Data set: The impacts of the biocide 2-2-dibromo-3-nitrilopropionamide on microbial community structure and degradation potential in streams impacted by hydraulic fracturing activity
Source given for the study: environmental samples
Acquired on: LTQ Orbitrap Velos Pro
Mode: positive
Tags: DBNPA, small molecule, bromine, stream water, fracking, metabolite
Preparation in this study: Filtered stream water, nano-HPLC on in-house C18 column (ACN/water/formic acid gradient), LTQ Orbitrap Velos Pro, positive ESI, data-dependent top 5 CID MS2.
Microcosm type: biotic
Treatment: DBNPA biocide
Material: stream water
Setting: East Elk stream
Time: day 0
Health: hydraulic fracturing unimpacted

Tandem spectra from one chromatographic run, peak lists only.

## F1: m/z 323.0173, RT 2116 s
{"data": [[223.0395, 57], [251.0344, 462], [295.0243, 584], [305.0282, 232], [323.0193, 999]]}

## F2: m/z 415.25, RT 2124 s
{"data": [[133.0861, 925], [175.0967, 74], [177.1124, 938], [221.1387, 529], [223.1542, 50], [239.1493, 128], [265.1649, 372], [283.1755, 221], [309.1912, 401], [327.2017, 905], [353.2174, 139], [369.0805, 83], [370.0826, 496], [371.2281, 999], [371.3030, 113], [396.0701, 293], [397.0710, 76], [397.2437, 257]]}

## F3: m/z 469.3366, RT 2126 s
{"data": [[226.1442, 80], [243.1707, 58], [324.2649, 42], [337.2127, 58], [341.2915, 76], [433.3178, 99], [434.3214, 181], [441.3160, 54], [451.3285, 388], [452.3324, 999], [453.3163, 186]]}

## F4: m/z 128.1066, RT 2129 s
{"data": [[67.0327, 274], [82.0652, 749], [83.0857, 999], [86.9243, 319], [88.9798, 330], [96.0751, 302], [96.9613, 579], [109.8449, 289], [109.8479, 300], [110.0600, 778], [110.0678, 356], [112.8931, 329], [120.0234, 667], [123.9458, 505]]}

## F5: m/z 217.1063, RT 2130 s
{"data": [[111.0441, 63], [111.0805, 43], [155.0704, 999], [173.0810, 465], [199.0967, 451]]}

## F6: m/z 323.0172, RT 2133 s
{"data": [[223.0393, 48], [251.0343, 403], [295.0242, 526], [304.0245, 991], [305.0280, 200], [323.0191, 999]]}

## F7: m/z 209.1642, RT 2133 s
{"data": [[82.0652, 42], [83.0856, 65], [84.0808, 44], [96.0808, 64], [100.1121, 999], [110.0602, 124], [127.0867, 639], [139.0867, 932], [190.9334, 72], [192.1385, 95], [209.1651, 162]]}

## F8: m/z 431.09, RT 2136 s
{"data": [[318.9227, 80], [320.9197, 166], [395.0668, 111], [413.0772, 999]]}

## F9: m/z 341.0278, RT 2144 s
{"data": [[209.1658, 49], [267.9614, 89], [291.2409, 49], [295.9920, 64], [297.1906, 70], [313.0538, 48], [313.0966, 71], [323.0192, 999], [323.2527, 375], [323.2807, 62], [324.0224, 647], [324.0863, 477], [324.2659, 184], [324.9866, 578], [325.9868, 379], [333.2699, 79]]}

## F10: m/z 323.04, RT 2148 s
{"data": [[223.0395, 50], [251.0344, 459], [295.0243, 600], [304.0246, 999], [305.0281, 222]]}

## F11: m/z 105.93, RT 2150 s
{"data": [[51.2582, 55], [52.4410, 54], [54.2321, 53], [60.7000, 52], [71.2559, 54], [72.3769, 50], [75.1180, 65], [77.5698, 54], [79.4110, 63], [80.7160, 54], [84.7949, 68], [85.8537, 54], [87.9446, 250], [97.3031, 54], [98.9998, 55], [100.4450, 56], [101.5565, 999]]}

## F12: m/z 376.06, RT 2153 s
{"data": [[323.0187, 158], [341.0294, 999], [359.0400, 564]]}

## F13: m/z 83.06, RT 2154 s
{"data": [[56.0495, 999], [60.8347, 233], [61.2494, 301], [65.6355, 245], [66.7438, 250], [69.9714, 266], [70.5827, 240], [70.8721, 262], [72.5144, 305], [75.4958, 337], [75.8199, 268], [78.0806, 237]]}

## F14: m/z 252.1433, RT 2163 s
{"data": [[104.1071, 999], [132.1021, 345], [139.0545, 41], [151.0544, 81], [167.0494, 56], [175.0028, 126], [179.0494, 224], [180.0527, 76], [195.0443, 53], [223.0393, 246], [224.0426, 99], [243.0661, 68]]}

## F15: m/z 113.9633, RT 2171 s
{"data": [[62.9227, 587], [70.0428, 457], [70.0908, 454], [72.9369, 662], [87.0551, 543], [96.0807, 999], [100.0939, 786], [107.8471, 452]]}

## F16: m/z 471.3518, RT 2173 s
{"data": [[209.1657, 373], [210.1496, 317], [226.1922, 119], [227.1762, 130], [228.1602, 78], [245.1868, 193], [336.2295, 210], [337.2134, 331], [338.2168, 60], [343.3079, 322], [344.3114, 62], [355.2241, 82], [417.3241, 59], [435.3347, 393], [436.3382, 102], [453.3453, 999], [454.3483, 263], [471.3556, 769]]}

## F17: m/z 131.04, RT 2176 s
{"data": [[89.9398, 45], [112.9558, 999]]}

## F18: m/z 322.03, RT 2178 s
{"data": [[251.0342, 101], [295.0241, 136], [304.0243, 999]]}

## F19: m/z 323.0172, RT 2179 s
{"data": [[223.0396, 52], [251.0345, 420], [295.0244, 522], [305.0283, 199], [323.0194, 999]]}

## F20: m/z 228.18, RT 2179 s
{"data": [[100.1123, 62], [101.1155, 47], [164.1457, 753], [209.1645, 60], [210.1683, 999], [214.1817, 62]]}

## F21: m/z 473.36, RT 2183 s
{"data": [[209.1656, 122], [210.1496, 103], [210.1688, 110], [211.1528, 102], [245.1867, 54], [246.1902, 54], [337.2144, 54], [337.2323, 97], [338.2166, 147], [343.3077, 49], [344.3112, 137], [436.3376, 302], [454.3479, 908], [455.3511, 79], [473.3610, 999]]}

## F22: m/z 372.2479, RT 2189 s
{"data": [[210.1494, 106], [227.1760, 97], [228.1600, 57], [245.1865, 105], [336.2292, 116], [337.2129, 999], [354.2395, 883], [355.2234, 765], [372.2501, 68]]}

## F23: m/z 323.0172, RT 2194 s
{"data": [[223.0392, 48], [251.0342, 418], [295.0240, 586], [304.0244, 999], [305.0279, 225], [323.0190, 628]]}

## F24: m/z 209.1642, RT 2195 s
{"data": [[83.0855, 55], [84.0808, 44], [96.0808, 62], [100.1121, 999], [110.0601, 120], [127.0867, 623], [139.0867, 985], [190.9333, 72], [192.1384, 93], [209.1650, 119]]}

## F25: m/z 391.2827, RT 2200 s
{"data": [[149.0235, 284], [279.0291, 74], [279.1594, 156], [345.0077, 48], [346.9882, 499], [347.9725, 556], [349.9748, 999], [350.9592, 477], [364.0453, 47], [364.9999, 44], [367.9855, 466], [368.9697, 588], [369.2986, 166], [373.0813, 181], [374.0299, 134], [383.3138, 43], [385.9966, 102], [386.9790, 86]]}

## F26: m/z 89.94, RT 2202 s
{"data": [[55.9295, 151], [68.0459, 129], [77.9987, 873], [78.9989, 999], [79.9504, 162], [81.9044, 146], [82.9966, 555], [83.9569, 135], [83.9965, 198], [87.0041, 607], [88.0043, 523]]}

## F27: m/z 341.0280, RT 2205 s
{"data": [[209.1655, 44], [267.9612, 91], [295.9926, 79], [313.0975, 48], [323.0192, 856], [323.0717, 41], [323.2334, 49], [323.2530, 120], [324.0224, 999], [324.0866, 501], [324.2652, 156], [324.9867, 475], [325.9867, 260], [333.2706, 44]]}

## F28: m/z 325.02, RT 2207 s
{"data": [[224.0427, 82], [251.0344, 100], [252.0377, 733], [295.0242, 64], [296.0276, 999], [306.0302, 192], [325.0246, 743]]}

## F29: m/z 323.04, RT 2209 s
{"data": [[223.0394, 52], [251.0343, 451], [295.0241, 600], [304.0245, 999], [305.0280, 224]]}

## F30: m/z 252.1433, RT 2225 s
{"data": [[104.1071, 999], [132.1021, 344], [139.0545, 73], [151.0545, 126], [167.0494, 72], [175.0028, 175], [176.0062, 47], [179.0494, 327], [180.0527, 105], [195.0443, 75], [223.0393, 362], [224.0427, 123], [243.0662, 60]]}

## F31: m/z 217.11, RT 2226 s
{"data": [[111.0442, 54], [111.0805, 43], [155.0704, 999], [173.0810, 436], [199.0967, 461]]}

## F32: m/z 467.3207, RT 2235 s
{"data": [[354.2390, 54], [355.2424, 139], [425.0298, 54], [450.0249, 224], [450.3158, 999]]}

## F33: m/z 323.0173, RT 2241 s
{"data": [[223.0396, 54], [251.0345, 441], [295.0244, 558], [305.0283, 205], [323.0194, 999]]}

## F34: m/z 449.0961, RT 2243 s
{"data": [[205.1339, 594], [209.1651, 491], [210.1491, 109], [226.1917, 61], [228.1597, 114], [245.1861, 154], [321.2651, 288], [323.0192, 43], [336.2285, 999], [350.0451, 52], [354.2390, 320], [378.0401, 184], [396.0508, 84], [430.9253, 49], [431.0877, 708], [431.3020, 387]]}

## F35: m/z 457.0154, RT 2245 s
{"data": [[323.0189, 256], [341.0295, 999], [359.0400, 373], [395.0089, 413], [412.1052, 51], [413.0192, 168], [438.3414, 70], [438.9983, 138], [457.0094, 97]]}

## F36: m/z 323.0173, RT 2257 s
{"data": [[223.0392, 49], [251.0341, 439], [295.0240, 579], [304.0243, 999], [305.0278, 231], [323.0189, 724]]}

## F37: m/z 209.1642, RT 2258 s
{"data": [[83.0856, 52], [84.0808, 47], [96.0808, 62], [100.1121, 999], [110.0602, 113], [127.0867, 667], [139.0867, 990], [190.9334, 92], [192.1385, 101], [209.1650, 116]]}

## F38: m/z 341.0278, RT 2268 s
{"data": [[267.9616, 99], [295.0437, 55], [295.9929, 62], [323.0190, 960], [323.0364, 170], [323.2528, 59], [324.0223, 999], [324.0867, 670], [324.2646, 77], [324.9867, 242], [325.9868, 181], [333.2697, 53]]}

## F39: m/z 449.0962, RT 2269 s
{"data": [[205.1338, 515], [209.1649, 381], [228.1597, 78], [245.1861, 120], [278.0603, 123], [306.0550, 140], [321.2650, 216], [336.2284, 759], [337.2315, 132], [350.0449, 295], [354.2388, 150], [378.0400, 999], [379.0433, 185], [396.0505, 427], [397.0541, 79], [422.0296, 158], [431.3019, 290], [432.0911, 71]]}

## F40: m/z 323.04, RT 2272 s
{"data": [[223.0394, 51], [251.0343, 465], [295.0241, 596], [304.0245, 999], [305.0280, 222]]}

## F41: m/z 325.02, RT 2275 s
{"data": [[224.0428, 83], [251.0344, 100], [252.0377, 747], [295.0243, 59], [296.0276, 999], [306.0303, 196], [325.0246, 750]]}

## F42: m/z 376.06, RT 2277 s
{"data": [[323.0188, 161], [341.0294, 999], [359.0401, 543]]}

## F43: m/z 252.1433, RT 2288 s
{"data": [[104.1071, 999], [132.1021, 374], [139.0545, 74], [151.0545, 166], [152.0578, 43], [167.0494, 93], [175.0029, 241], [176.0063, 50], [179.0495, 406], [180.0527, 111], [195.0444, 101], [223.0393, 438], [224.0427, 141], [243.0662, 66]]}

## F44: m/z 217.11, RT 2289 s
{"data": [[111.0442, 67], [111.0806, 42], [155.0704, 999], [173.0810, 474], [199.0967, 455]]}

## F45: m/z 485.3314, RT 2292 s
{"data": [[210.1493, 143], [211.1527, 102], [336.2286, 68], [337.2136, 124], [337.2315, 166], [338.2161, 314], [354.2395, 93], [355.2423, 276], [356.2274, 47], [450.3161, 999], [452.3316, 72], [467.3598, 57], [468.3267, 484]]}

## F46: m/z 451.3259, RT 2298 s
{"data": [[209.1652, 373], [210.1492, 83], [226.1918, 167], [227.1758, 83], [228.1598, 49], [336.2287, 255], [337.2128, 147], [338.2162, 117], [343.3073, 58], [354.2394, 610], [355.2425, 999], [433.3182, 62], [434.3496, 263]]}

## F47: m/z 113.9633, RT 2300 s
{"data": [[72.9367, 696], [81.0424, 506], [87.0551, 999], [91.8932, 573], [96.0808, 907], [108.9521, 519]]}

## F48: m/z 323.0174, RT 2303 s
{"data": [[223.0396, 53], [251.0344, 424], [295.0243, 535], [305.0282, 187], [323.0193, 999]]}

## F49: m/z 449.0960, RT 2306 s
{"data": [[177.1389, 66], [205.1338, 999], [209.1651, 73], [321.2650, 170], [336.2284, 164], [352.2235, 52], [354.2388, 72], [378.0400, 130], [396.0513, 53], [431.0876, 378], [431.3020, 527]]}

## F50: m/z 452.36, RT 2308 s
{"data": [[209.1653, 193], [210.1493, 76], [226.1918, 74], [227.1759, 65], [336.2289, 165], [337.2129, 240], [338.2162, 133], [354.2394, 999], [355.2424, 991], [434.3496, 131]]}

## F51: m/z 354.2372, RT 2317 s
{"data": [[209.1652, 45], [210.1493, 149], [227.1758, 59], [336.2286, 450], [337.2125, 999]]}

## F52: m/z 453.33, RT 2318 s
{"data": [[209.1652, 318], [210.1492, 67], [226.1917, 136], [227.1758, 46], [336.2286, 253], [343.3072, 46], [355.2426, 83], [434.3495, 122], [435.3336, 999]]}

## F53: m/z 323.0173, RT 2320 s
{"data": [[223.0394, 44], [251.0342, 408], [295.0241, 517], [304.0244, 999], [305.0279, 225], [323.0190, 729]]}

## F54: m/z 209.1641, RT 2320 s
{"data": [[82.0652, 44], [83.0856, 62], [84.0808, 43], [96.0809, 64], [100.1121, 999], [110.0602, 116], [127.0867, 597], [139.0867, 916], [190.9334, 71], [192.1386, 93], [209.1651, 193]]}

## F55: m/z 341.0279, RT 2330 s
{"data": [[267.9615, 61], [323.0192, 381], [323.0372, 95], [324.0224, 999], [324.0865, 371], [324.2650, 70], [324.8803, 45], [324.9866, 82], [325.9862, 49]]}

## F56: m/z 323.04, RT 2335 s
{"data": [[223.0393, 49], [251.0343, 417], [295.0242, 538], [304.0245, 999], [305.0280, 221]]}

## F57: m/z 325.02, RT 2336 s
{"data": [[224.0429, 82], [251.0346, 101], [252.0378, 732], [295.0245, 57], [296.0278, 999], [306.0305, 210], [325.0248, 742]]}

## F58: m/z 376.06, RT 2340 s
{"data": [[323.0190, 164], [341.0296, 999], [359.0403, 571]]}

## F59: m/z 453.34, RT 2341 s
{"data": [[209.1653, 128], [226.1918, 53], [336.2286, 113], [355.2427, 47], [356.2452, 75], [435.3336, 999]]}

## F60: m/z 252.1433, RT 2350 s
{"data": [[104.1070, 999], [132.1020, 332], [139.0544, 70], [151.0544, 136], [152.0576, 49], [167.0493, 81], [175.0027, 221], [176.0062, 49], [179.0493, 358], [180.0526, 137], [195.0442, 87], [223.0391, 398], [224.0425, 141], [243.0661, 42], [243.1143, 104]]}

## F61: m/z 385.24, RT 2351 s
{"data": [[103.0754, 248], [133.0861, 714], [147.1019, 996], [175.0027, 103], [177.1124, 571], [191.1282, 120], [221.1387, 356], [253.1652, 151], [265.1649, 326], [297.1911, 873], [309.1909, 191], [313.0976, 97], [341.2175, 863], [350.0666, 234], [366.0612, 295], [367.0644, 273], [367.0924, 290], [368.0770, 999]]}

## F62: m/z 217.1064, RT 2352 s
{"data": [[111.0441, 63], [155.0704, 999], [173.0810, 468], [199.0967, 466]]}

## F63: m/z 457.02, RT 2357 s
{"data": [[244.2023, 166], [323.0190, 119], [330.2754, 125], [336.2285, 43], [337.2125, 124], [341.0294, 399], [354.2391, 245], [359.0402, 130], [395.0089, 201], [413.0196, 72], [422.3019, 374], [438.9990, 57], [439.3282, 290], [440.3123, 999]]}

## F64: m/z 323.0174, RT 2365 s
{"data": [[223.0396, 49], [251.0345, 420], [295.0244, 521], [305.0283, 207], [323.0194, 999]]}

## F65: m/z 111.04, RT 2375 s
{"data": [[83.0491, 999], [84.0182, 65], [93.0679, 60], [100.0137, 64], [105.1398, 64], [107.9967, 64]]}

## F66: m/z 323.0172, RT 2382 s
{"data": [[251.0341, 350], [295.0239, 453], [304.0242, 999], [305.0277, 220], [323.0188, 616]]}

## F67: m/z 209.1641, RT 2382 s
{"data": [[82.0651, 41], [83.0855, 56], [84.0808, 48], [96.0808, 57], [100.1121, 999], [110.0601, 115], [127.0867, 635], [139.0867, 967], [190.9333, 83], [192.1385, 94], [209.1650, 153]]}

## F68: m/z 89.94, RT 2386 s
{"data": [[64.0523, 101], [68.9934, 220], [72.0444, 272], [77.9987, 999], [78.9990, 621], [82.9965, 589], [83.9967, 220], [87.0040, 711], [88.0042, 413]]}

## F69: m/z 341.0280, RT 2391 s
{"data": [[267.9618, 108], [295.9934, 80], [323.0194, 750], [323.0360, 171], [323.1964, 110], [323.2520, 44], [323.8836, 42], [324.0225, 999], [324.0869, 878], [324.2001, 101], [324.2661, 40], [324.9868, 461], [325.9869, 241]]}

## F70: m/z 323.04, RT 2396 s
{"data": [[223.0393, 42], [251.0342, 368], [295.0241, 483], [304.0244, 999], [305.0280, 218]]}

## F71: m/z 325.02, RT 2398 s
{"data": [[224.0429, 83], [251.0346, 94], [252.0378, 735], [295.0245, 59], [296.0278, 999], [306.0305, 249], [325.0248, 755]]}

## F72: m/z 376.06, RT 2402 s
{"data": [[323.0188, 155], [341.0294, 999], [359.0400, 567]]}

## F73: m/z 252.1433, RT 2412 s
{"data": [[104.1071, 999], [132.1021, 369], [139.0544, 78], [151.0544, 136], [152.0577, 41], [167.0494, 90], [175.0028, 201], [176.0061, 49], [179.0494, 361], [180.0527, 117], [195.0443, 90], [223.0393, 405], [224.0427, 144], [243.0661, 54]]}

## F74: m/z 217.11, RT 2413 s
{"data": [[111.0441, 66], [111.0805, 41], [155.0704, 999], [173.0810, 481], [199.0966, 454]]}
